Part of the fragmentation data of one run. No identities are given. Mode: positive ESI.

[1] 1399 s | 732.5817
LARGE (> 40 %) at m/z 392.2298 393.2444 394.2379.
MEDIUM (10–40 %) at m/z 339.2509 340.2587 341.2392 714.4640.
SMALL (≤ 10 %) at m/z 364.3265 365.2230 591.5811.

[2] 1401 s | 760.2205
LARGE (> 40 %) at m/z 184.0741 299.0630.
MEDIUM (10–40 %) at m/z 149.0454 221.0854 225.0437 239.0960 281.0521 300.0629 301.0606 355.0710 357.0692 359.0299 360.0304 361.0281 415.0386 416.0391 417.0369 431.0893.

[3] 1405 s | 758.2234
LARGE (> 40 %) at m/z 149.0453 281.0518 299.0626 355.0707 359.0294 415.0380.
MEDIUM (10–40 %) at m/z 167.0560 221.0849 225.0436 239.0956 285.0107 341.0185 344.9774 429.0905.
SMALL (≤ 10 %) at m/z 91.0574 184.0740 223.0642 475.0043.

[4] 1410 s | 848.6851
LARGE (> 40 %) at m/z 707.6596.
MEDIUM (10–40 %) at m/z 184.1102.
SMALL (≤ 10 %) at m/z 532.5265 663.7674 719.8834 765.4427 789.7097 790.6558 793.6740 831.5385.

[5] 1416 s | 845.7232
LARGE (> 40 %) at m/z 184.0738.
MEDIUM (10–40 %) at m/z 185.0779 186.0784.
SMALL (≤ 10 %) at m/z 91.0258 115.1152 117.9927 124.9999 187.0824 244.7594 279.7303 348.3781 387.7063 395.8056 423.8937 480.7708 587.5779 593.4471 798.0697.

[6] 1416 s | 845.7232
LARGE (> 40 %) at m/z 183.9854 184.9962 186.0188 754.2936 815.6437 816.5261 817.2953.
MEDIUM (10–40 %) at m/z 259.1306 268.0423 560.5994 637.4354 656.8262 660.5583 675.8821 722.8271 761.8101 785.8309 827.9920.

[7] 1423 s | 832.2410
LARGE (> 40 %) at m/z 299.0626 355.0709.
MEDIUM (10–40 %) at m/z 149.0453 167.0559 221.0850 225.0436 239.0957 281.0519 285.0105 341.0187 344.9774 359.0294 400.9857 415.0378.
SMALL (≤ 10 %) at m/z 184.0738 266.9994 418.9962 429.0897.

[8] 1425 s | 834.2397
LARGE (> 40 %) at m/z 149.0454 221.0850 239.0959 299.0626 355.0711 356.0714 357.0689.
MEDIUM (10–40 %) at m/z 167.0562 225.0439 281.0522 285.0106 300.0634 301.0600 359.0297 360.0305 361.0273 415.0379 417.0368.

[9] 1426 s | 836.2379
LARGE (> 40 %) at m/z 357.0687 652.6014 776.5947.
MEDIUM (10–40 %) at m/z 146.9820 149.0452 167.0558 221.0852 225.0437 239.0955 283.0493 299.0627 301.0600 355.0704 356.0712 358.0685 359.0697 361.0274 653.6036.

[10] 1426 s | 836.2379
LARGE (> 40 %) at m/z 776.6025.
MEDIUM (10–40 %) at m/z 355.0388 356.0666 357.0387 358.0810 359.0176 777.6296.
SMALL (≤ 10 %) at m/z 266.9486 269.0466 280.9973 282.0903 283.0569 284.0441 431.0567 433.0992 505.1583 507.1748 652.7023.

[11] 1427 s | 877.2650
LARGE (> 40 %) at m/z 735.6614 736.6719.
MEDIUM (10–40 %) at m/z 184.0684 565.3762 669.5032 817.8633 818.7025 847.7059 859.4907.
SMALL (≤ 10 %) at m/z 384.9889 397.2489 450.5010 609.4584 620.5336 730.9114 734.4711 819.7648 860.5842.

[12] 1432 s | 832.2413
LARGE (> 40 %) at m/z 299.0624 355.0708.
MEDIUM (10–40 %) at m/z 149.0452 167.0559 184.0739 221.0849 225.0435 239.0957 281.0518 285.0104 341.0184 344.9774 359.0294 415.0377.
SMALL (≤ 10 %) at m/z 266.9996 400.9857 418.9963 429.0894.

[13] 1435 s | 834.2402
LARGE (> 40 %) at m/z 149.0454 221.0855 239.0961 299.0629 355.0713 356.0719 357.0696.
MEDIUM (10–40 %) at m/z 167.0560 184.0736 225.0440 281.0518 285.0106 300.0636 301.0603 359.0297 361.0276 415.0372 417.0369.

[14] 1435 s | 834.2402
LARGE (> 40 %) at m/z 355.0629 356.0742 357.0722.
MEDIUM (10–40 %) at m/z 267.0333 281.0490 282.0334 282.9942 504.1186 505.0846 805.2756.
SMALL (≤ 10 %) at m/z 221.0270 268.0166 341.0989 429.0793 430.0942 431.0653 503.1016 804.4188.

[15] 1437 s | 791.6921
LARGE (> 40 %) at m/z 183.9821.
MEDIUM (10–40 %) at m/z 184.9751 185.9690 773.6496.
SMALL (≤ 10 %) at m/z 772.7484.

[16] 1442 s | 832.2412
LARGE (> 40 %) at m/z 184.0740 299.0628 355.0710.
MEDIUM (10–40 %) at m/z 149.0454 185.0777 221.0851 225.0437 239.0958 281.0521 285.0107 341.0185 359.0296 415.0379.
SMALL (≤ 10 %) at m/z 167.0564 344.9780 400.9855 418.9959 429.0899.

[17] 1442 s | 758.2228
LARGE (> 40 %) at m/z 149.0452 281.0518 299.0624 355.0708 359.0293 415.0375.
MEDIUM (10–40 %) at m/z 91.0575 167.0557 221.0849 225.0433 239.0955 285.0105 341.0185 344.9767 429.0908.
SMALL (≤ 10 %) at m/z 184.0743 326.9686 475.0057.

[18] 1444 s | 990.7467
LARGE (> 40 %) at m/z 280.1941 931.7704 960.6835.
MEDIUM (10–40 %) at m/z 310.3478 378.4096 603.3449 620.5955 661.6127 772.6190 874.7261 909.7297 961.9526 971.5859 973.1177.

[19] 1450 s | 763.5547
LARGE (> 40 %) at m/z 183.9917 506.1377 622.5661.
MEDIUM (10–40 %) at m/z 185.0373 283.0541 284.0677 389.4246 407.4183 430.8253 432.2102 433.1146 503.9835 505.1378 507.0331 508.1170 578.5598 745.7130 746.5424.

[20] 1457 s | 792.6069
LARGE (> 40 %) at m/z 607.6777 612.6381 630.7015 651.5818.
MEDIUM (10–40 %) at m/z 184.0537 352.2449 491.3446 493.4741 600.8183 605.3704 614.6774 667.7003 668.7115 705.6483 749.6062 757.8582 770.6611.
SMALL (≤ 10 %) at m/z 646.6689.

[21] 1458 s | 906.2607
LARGE (> 40 %) at m/z 221.0852 225.0439 239.0959 299.0629 355.0713 359.0298.
MEDIUM (10–40 %) at m/z 149.0454 167.0560 281.0521 285.0108 341.0190 400.9858 415.0383 418.9966 429.0903.
SMALL (≤ 10 %) at m/z 295.1044 344.9779 475.0051.

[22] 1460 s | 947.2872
LARGE (> 40 %) at m/z 313.2664 334.2220 811.7344 837.8663.
MEDIUM (10–40 %) at m/z 419.2129 569.3339 634.2161 762.8619 848.7492 910.9330 926.3872 928.5815.

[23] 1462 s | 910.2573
LARGE (> 40 %) at m/z 149.0452 221.0847 225.0435 227.0401 239.0959 285.0109 299.0623 300.0625 301.0607 343.0157 355.0714 356.0709 357.0689 359.0283 360.0295 361.0274.
MEDIUM (10–40 %) at m/z 287.0080 362.0277.

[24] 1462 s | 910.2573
LARGE (> 40 %) at m/z 357.0997 429.0674 430.1417 431.0827 432.0732 433.0877.
MEDIUM (10–40 %) at m/z 340.9969 342.0444 342.9913 355.0822 356.0698 358.0293 359.0604.
SMALL (≤ 10 %) at m/z 266.9606 281.0736 282.0775 283.0490 344.0508.

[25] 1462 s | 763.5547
LARGE (> 40 %) at m/z 622.7285.
MEDIUM (10–40 %) at m/z 184.0459 283.0881 284.0480 431.1483 434.1384 505.0087 506.1240 507.2885 508.1815 620.8556 621.7977 665.5932.
SMALL (≤ 10 %) at m/z 281.3044 282.1443 433.1719 578.6618 745.5381.

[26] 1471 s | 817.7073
LARGE (> 40 %) at m/z 184.0358.
MEDIUM (10–40 %) at m/z 185.0325 798.7969 799.7437.
SMALL (≤ 10 %) at m/z 186.0207.

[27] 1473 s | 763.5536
LARGE (> 40 %) at m/z 184.1814 507.1080.
MEDIUM (10–40 %) at m/z 281.0606 281.9828 343.0510 432.2215 433.0004 434.0502 503.2521 508.2556 511.3038 578.6393 594.6069 617.2076 657.6282 735.6099 746.7856 747.4698.

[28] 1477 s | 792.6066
LARGE (> 40 %) at m/z 184.1103 705.5536.
MEDIUM (10–40 %) at m/z 310.3502 322.3783 552.4580 606.7794 607.7198 612.8083 631.6365 645.6088 762.5541 775.6273.
SMALL (≤ 10 %) at m/z 185.0619 397.0954 579.8956 589.3775 591.3071 722.3589.

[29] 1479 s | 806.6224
LARGE (> 40 %) at m/z 663.6888 665.6560.
MEDIUM (10–40 %) at m/z 505.1520 632.6683 664.8229 681.6728 682.7986 748.5569 763.3165 776.5615 785.0416.
SMALL (≤ 10 %) at m/z 269.1878 626.7139 633.6640 644.6820 659.7664 777.5381 789.5980.

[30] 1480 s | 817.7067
LARGE (> 40 %) at m/z 184.0160.
MEDIUM (10–40 %) at m/z 184.9955 799.6994.
SMALL (≤ 10 %) at m/z 186.0094 798.7606.

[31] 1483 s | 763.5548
LARGE (> 40 %) at m/z 184.1087 508.3257 745.8579 754.4862.
MEDIUM (10–40 %) at m/z 278.1042 281.9623 283.2318 284.1229 299.8352 301.1979 368.2515 432.4811 433.2581 504.1653 506.0451 578.7239 640.5653 734.3754.

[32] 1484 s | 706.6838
LARGE (> 40 %) at m/z 454.2235 580.3647.
MEDIUM (10–40 %) at m/z 327.0792 328.0822 453.2201 579.3613.

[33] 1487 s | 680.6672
LARGE (> 40 %) at m/z 604.6089 662.6779.
MEDIUM (10–40 %) at m/z 243.2393 387.2183 622.6907 624.5493 626.4434 644.8279.
SMALL (≤ 10 %) at m/z 275.2488 285.0305 327.1063 368.4161 388.4414 417.3777 459.2604 556.4397 559.6077 593.1688.

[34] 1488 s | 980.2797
LARGE (> 40 %) at m/z 149.0452 221.0849 225.0435 239.0955 281.0515 299.0622 355.0708 359.0292.
MEDIUM (10–40 %) at m/z 167.0555 285.0102 341.0185 344.9782 415.0379 429.0905.
SMALL (≤ 10 %) at m/z 207.0321 295.1022 400.9842 418.9952.

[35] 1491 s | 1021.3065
LARGE (> 40 %) at m/z 710.5383 711.4734 712.2399.
MEDIUM (10–40 %) at m/z 462.2618 694.6981 725.3749 739.3223 841.7809 907.7857.
SMALL (≤ 10 %) at m/z 452.3249.

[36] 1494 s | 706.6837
LARGE (> 40 %) at m/z 454.2238 580.3650.
MEDIUM (10–40 %) at m/z 327.0790 453.2207 579.3619.
SMALL (≤ 10 %) at m/z 184.0729 328.0825.

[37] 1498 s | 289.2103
LARGE (> 40 %) at m/z 161.1803 177.0219 229.2488 233.1531 271.2383.
MEDIUM (10–40 %) at m/z 106.1225 135.0341 137.1101 145.1827 183.1429 217.2005 261.2229 272.1293.
SMALL (≤ 10 %) at m/z 107.1270 227.1339 247.2579.

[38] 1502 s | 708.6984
LARGE (> 40 %) at m/z 581.5616 582.5607 690.5942 691.6659.
MEDIUM (10–40 %) at m/z 232.8081 292.2448 351.2374 390.1664 423.1581 429.2897 450.4723 492.0576 503.4461 522.7817 567.7921 661.9579 662.6417 672.1862.

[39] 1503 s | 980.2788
LARGE (> 40 %) at m/z 280.9520 340.9442 355.0080 428.9841 503.0073.
MEDIUM (10–40 %) at m/z 325.0025 414.9095.
SMALL (≤ 10 %) at m/z 221.0531 248.9236 264.9453 266.9666 295.0802 326.8462 501.1810 723.7092 885.8132 946.9212 963.1893.

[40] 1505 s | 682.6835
LARGE (> 40 %) at m/z 297.1653 311.3731 383.4326 577.6909 664.7384.
MEDIUM (10–40 %) at m/z 201.2571 388.4613 415.4023 446.3526 455.4200 487.4607 503.8660 546.9946 579.5127 624.8283 636.5212 647.6442 665.6158.

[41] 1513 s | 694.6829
LARGE (> 40 %) at m/z 416.4263 492.8568 618.7261 652.5188 676.7953 677.8865.
MEDIUM (10–40 %) at m/z 185.1591 221.0837 233.1866 309.7733 360.1304 364.4269 383.1833 607.3615 632.7296 634.5303 636.7859 659.7872.

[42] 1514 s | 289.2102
LARGE (> 40 %) at m/z 271.2743.
MEDIUM (10–40 %) at m/z 143.1405 169.1717 213.1219 215.1622 229.1246 243.2094 246.0718 247.2709 261.1098 272.2425.
SMALL (≤ 10 %) at m/z 135.1037 145.1054 174.1797 205.0639 207.1382 253.1662 274.2183.

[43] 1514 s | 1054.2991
LARGE (> 40 %) at m/z 149.0453 221.0849 225.0437 239.0955 299.0626 355.0710 359.0297.
MEDIUM (10–40 %) at m/z 167.0563 281.0518 285.0103 341.0186 344.9778 400.9851 415.0380 429.0913.
SMALL (≤ 10 %) at m/z 147.0657 295.1030 418.9961.

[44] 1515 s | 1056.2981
LARGE (> 40 %) at m/z 149.0451 221.0848 225.0435 239.0953 281.0514 299.0623 355.0706 357.0677 359.0293.
MEDIUM (10–40 %) at m/z 167.0559 285.0100 300.0621 301.0602 341.0179 356.0709 360.0288 361.0266 415.0377.

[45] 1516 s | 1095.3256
LARGE (> 40 %) at m/z 1077.6172 1078.3187.
MEDIUM (10–40 %) at m/z 786.4834 815.7316 858.8829 870.6029 982.8268 1079.9026.
SMALL (≤ 10 %) at m/z 513.5579.

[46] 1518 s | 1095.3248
LARGE (> 40 %) at m/z 377.2761 704.5624 932.5385 1035.9563.
MEDIUM (10–40 %) at m/z 486.3401 729.7390 757.6929.

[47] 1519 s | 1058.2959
LARGE (> 40 %) at m/z 280.9510 283.0040 355.0075 355.9796 357.0094 358.0443.
MEDIUM (10–40 %) at m/z 282.0049 341.0102 341.9654 359.0636 428.9431 430.1349 431.0729 432.2154 503.0370 504.1586 505.1405 507.0635.

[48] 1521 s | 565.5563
LARGE (> 40 %) at m/z 253.1900 291.2712 297.2264 309.1823.
MEDIUM (10–40 %) at m/z 113.1174 127.1424 141.0526 155.0512 169.0665 183.1025 197.0863 211.0704 239.1480 257.2503.
SMALL (≤ 10 %) at m/z 123.1187 137.0665 151.0181 221.1218.

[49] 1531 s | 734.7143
LARGE (> 40 %) at m/z 184.1059.
MEDIUM (10–40 %) at m/z 470.2997 567.5234 594.5582 608.6611 658.7029 669.0989 673.6054 674.5867 676.6583 716.6693 717.5929.
SMALL (≤ 10 %) at m/z 371.3531 437.0226 615.7964 691.5879 699.4522 720.5452.

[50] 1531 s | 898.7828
LARGE (> 40 %) at m/z 822.6918 840.7500.
MEDIUM (10–40 %) at m/z 183.9607 660.6937 678.6652 840.0151.
SMALL (≤ 10 %) at m/z 642.6447 852.6418 881.6559 890.4648.

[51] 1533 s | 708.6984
LARGE (> 40 %) at m/z 582.3305 596.2012 632.6818 650.6006 691.5288.
MEDIUM (10–40 %) at m/z 263.0826 391.2676 482.3460 484.3770 502.4405 573.3786 581.2618 690.3621.
SMALL (≤ 10 %) at m/z 330.2713 428.2714 457.2498 585.6814 612.4905.

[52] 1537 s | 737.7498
LARGE (> 40 %) at m/z 650.7208 702.5330.
MEDIUM (10–40 %) at m/z 295.1857 321.3307 325.1981 405.3481 494.4293 577.3645 614.6119 616.8157 692.9348 705.3873 719.0594 719.7996 720.6956.
SMALL (≤ 10 %) at m/z 199.1691 263.2599 570.9438.

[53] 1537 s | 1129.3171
LARGE (> 40 %) at m/z 149.0455 221.0851 225.0436 239.0956 299.0626 355.0710 359.0299 360.0305.
MEDIUM (10–40 %) at m/z 167.0563 281.0518 285.0106 300.0635 301.0604 341.0192 356.0720 357.0683 361.0280 415.0385.

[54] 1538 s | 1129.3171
LARGE (> 40 %) at m/z 149.0453 221.0850 225.0437 239.0957 281.0515 285.0104 299.0623 355.0713 356.0717 359.0292.
MEDIUM (10–40 %) at m/z 167.0558 222.0858 300.0635 341.0186 342.0179 360.0299 415.0381 429.0886.

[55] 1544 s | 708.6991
LARGE (> 40 %) at m/z 581.4493 582.3205 595.5500.
MEDIUM (10–40 %) at m/z 173.2022 437.0635 451.2365 501.4353 596.3747 663.0324 673.7739 676.8207 691.0838 691.9812.
SMALL (≤ 10 %) at m/z 231.1490 440.3750 466.4860 557.3840 654.8583.

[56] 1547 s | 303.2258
LARGE (> 40 %) at m/z 285.3422.
MEDIUM (10–40 %) at m/z 215.2462 225.2237 249.2543 267.0638.
SMALL (≤ 10 %) at m/z 121.1156 123.1318 125.0682 145.1871 150.8051 163.1752 169.0158 171.2042 173.1385 179.1449 245.2492 261.1622 275.1100.

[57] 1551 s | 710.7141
LARGE (> 40 %) at m/z 311.3768 692.8072.
MEDIUM (10–40 %) at m/z 328.3356 400.2453 411.4539 444.3462 544.3990 547.5250 569.7643 608.5424 683.0240 693.7204.
SMALL (≤ 10 %) at m/z 215.2024 391.4759 409.3726 445.3297 652.8954 675.4949.

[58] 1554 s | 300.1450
LARGE (> 40 %) at m/z 282.1769 283.1698.
MEDIUM (10–40 %) at m/z 241.0695 243.1865 258.1864.
SMALL (≤ 10 %) at m/z 74.1087 97.1271 100.9419 112.0700 121.0933 123.0919 152.0247 152.9947 202.0006 221.0907 239.9853 265.2646 272.2794.

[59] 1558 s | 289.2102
LARGE (> 40 %) at m/z 271.1787.
MEDIUM (10–40 %) at m/z 145.1365 159.1007 170.9029 201.1998 228.0379 233.1073 243.0318 253.2332 272.0818.
SMALL (≤ 10 %) at m/z 133.0986 135.1148 136.0527 143.0731 183.1381 189.1533 230.0937 261.1975.

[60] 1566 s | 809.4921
LARGE (> 40 %) at m/z 435.3500.
MEDIUM (10–40 %) at m/z 339.9045 417.3835 750.6483 791.6810 792.5502.
SMALL (≤ 10 %) at m/z 184.1216 189.0774 220.1838 263.3269 277.2234 359.3990 433.3699 459.3346 531.4269 625.5693 710.6944 774.7332.

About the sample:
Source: Homo sapiens
Acquired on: LTQ Orbitrap Velos
Treatment: SARS-CoV-2 infection (USA-WA1/2020)
Material: cells
Strain: HEK293T-ACE2
Project: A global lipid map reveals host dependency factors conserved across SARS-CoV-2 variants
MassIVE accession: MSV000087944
